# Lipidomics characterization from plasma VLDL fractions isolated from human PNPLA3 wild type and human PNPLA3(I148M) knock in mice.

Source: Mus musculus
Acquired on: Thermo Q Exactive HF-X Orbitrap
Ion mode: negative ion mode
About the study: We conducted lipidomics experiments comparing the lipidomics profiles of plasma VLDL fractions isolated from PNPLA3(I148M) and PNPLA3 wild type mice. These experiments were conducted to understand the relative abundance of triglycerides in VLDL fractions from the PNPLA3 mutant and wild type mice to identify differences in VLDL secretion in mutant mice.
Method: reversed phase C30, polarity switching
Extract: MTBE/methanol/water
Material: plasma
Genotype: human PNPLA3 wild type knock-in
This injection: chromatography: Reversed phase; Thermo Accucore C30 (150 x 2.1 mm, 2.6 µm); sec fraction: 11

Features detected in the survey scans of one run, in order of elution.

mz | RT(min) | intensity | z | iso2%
446.9065 | 21.22 | 1.0e5 | - | -
402.8852 | 21.22 | 9.7e4 | - | -
626.5810 | 21.22 | 9.4e4 | - | -
598.5488 | 21.22 | 9.3e4 | - | -
737.5820 | 21.22 | 9.1e4 | - | -
427.1567 | 21.22 | 8.1e4 | - | -
356.9799 | 21.22 | 7.7e4 | - | -
301.0768 | 21.22 | 7.4e4 | - | -
468.9420 | 21.23 | 2.1e5 | - | -
204.9701 | 21.23 | 1.7e5 | - | -
500.9066 | 21.23 | 1.6e5 | - | -
224.9948 | 21.23 | 1.5e5 | - | -
510.8824 | 21.23 | 1.4e5 | - | -
371.9016 | 21.23 | 1.2e5 | - | -
321.9442 | 21.23 | 1.2e5 | - | -
262.9896 | 21.23 | 9.9e4 | - | -
269.1401 | 21.23 | 9.5e4 | - | -
362.9419 | 21.23 | 9.3e4 | - | -
327.0928 | 21.23 | 9.0e4 | - | -
249.0339 | 21.23 | 8.9e4 | - | -
536.8855 | 21.23 | 8.8e4 | - | -
490.8591 | 21.23 | 8.2e4 | - | -
375.1644 | 21.23 | 7.3e4 | - | -
641.5986 | 21.23 | 5.9e4 | - | -
306.9194 | 21.24 | 2.2e5 | - | -
378.9189 | 21.24 | 2.0e5 | - | -
287.0696 | 21.24 | 1.4e5 | - | -
467.9483 | 21.24 | 1.4e5 | - | -
399.9602 | 21.24 | 1.2e5 | - | -
212.9878 | 21.24 | 1.2e5 | - | -
427.1064 | 21.24 | 1.2e5 | - | -
486.9521 | 21.24 | 1.1e5 | - | -
333.9386 | 21.24 | 1.1e5 | - | -
542.4861 | 21.24 | 1.1e5 | - | -
397.3690 | 21.24 | 1.1e5 | - | -
421.9426 | 21.24 | 9.7e4 | - | -
304.1268 | 21.24 | 8.9e4 | - | -
258.1215 | 21.24 | 8.4e4 | - | -
707.6937 | 21.24 | 8.1e4 | - | -
400.9098 | 21.24 | 7.0e4 | - | -
329.1585 | 21.26 | 1.4e5 | - | -
731.6230 | 21.26 | 1.2e5 | - | -
401.9260 | 21.26 | 1.1e5 | - | -
365.1352 | 21.26 | 9.4e4 | - | -
371.1687 | 21.26 | 9.3e4 | - | -
489.9295 | 21.26 | 8.8e4 | - | -
469.9141 | 21.26 | 8.8e4 | - | -
402.9851 | 21.26 | 8.6e4 | - | -
468.8975 | 21.26 | 7.2e4 | - | -
312.9192 | 21.26 | 6.9e4 | - | -
462.3231 | 21.26 | 6.1e4 | - | -
593.5888 | 21.27 | 2.0e5 | - | -
244.1067 | 21.27 | 9.0e4 | - | -
506.8725 | 21.27 | 7.8e4 | - | -
460.8919 | 21.27 | 7.8e4 | - | -
780.7522 | 21.27 | 7.7e4 | - | -
807.7807 | 21.27 | 7.1e4 | - | -
249.0096 | 21.29 | 1.5e5 | - | -
300.0817 | 21.29 | 1.4e5 | - | -
439.8892 | 21.29 | 1.0e5 | - | -
253.0892 | 21.29 | 1.0e5 | - | -
468.4511 | 21.29 | 8.9e4 | - | -
578.8702 | 21.29 | 6.5e4 | - | -
246.9775 | 21.29 | 6.0e4 | - | -
266.9106 | 21.32 | 7.6e4 | - | -
654.6105 | 21.32 | 5.8e4 | - | -
400.1092 | 21.33 | 1.0e5 | - | -
221.1544 | 21.33 | 9.5e4 | - | -
620.8647 | 21.33 | 9.0e4 | - | -
345.9828 | 21.33 | 7.3e4 | - | -
457.1673 | 21.33 | 7.3e4 | - | -
247.0940 | 21.38 | 7.6e4 | - | -
798.6074 | 21.39 | 1.2e5 | - | -
608.8465 | 21.39 | 9.7e4 | - | -
362.8762 | 21.39 | 8.2e4 | - | -
454.4357 | 21.39 | 6.5e4 | - | -
598.5487 | 21.41 | 9.8e4 | - | -
203.0206 | 21.41 | 7.6e4 | - | -
224.9944 | 21.42 | 1.3e5 | - | -
594.5918 | 21.42 | 9.7e4 | - | -
375.1641 | 21.44 | 7.9e4 | - | -
715.6134 | 21.44 | 7.7e4 | - | -
249.1498 | 21.44 | 7.6e4 | - | -
553.5021 | 21.44 | 7.3e4 | - | -
301.5272 | 21.44 | 7.3e4 | - | -
229.1308 | 21.44 | 5.5e4 | - | -
606.8490 | 21.45 | 9.1e4 | - | -
584.9061 | 21.45 | 9.1e4 | - | -
323.0359 | 21.45 | 7.3e4 | - | -
525.4711 | 21.46 | 1.1e5 | - | -
225.8970 | 21.46 | 1.0e5 | - | -
574.8847 | 21.46 | 8.8e4 | - | -
482.4667 | 21.46 | 6.2e4 | - | -
719.5875 | 21.48 | 1.1e5 | - | -
212.9106 | 21.48 | 9.7e4 | - | -
229.1078 | 21.49 | 9.3e4 | - | -
315.1424 | 21.49 | 8.0e4 | - | -
439.8890 | 21.49 | 7.9e4 | - | -
1011.8705 | 21.49 | 7.2e4 | - | -
248.8289 | 21.51 | 1.0e5 | - | -
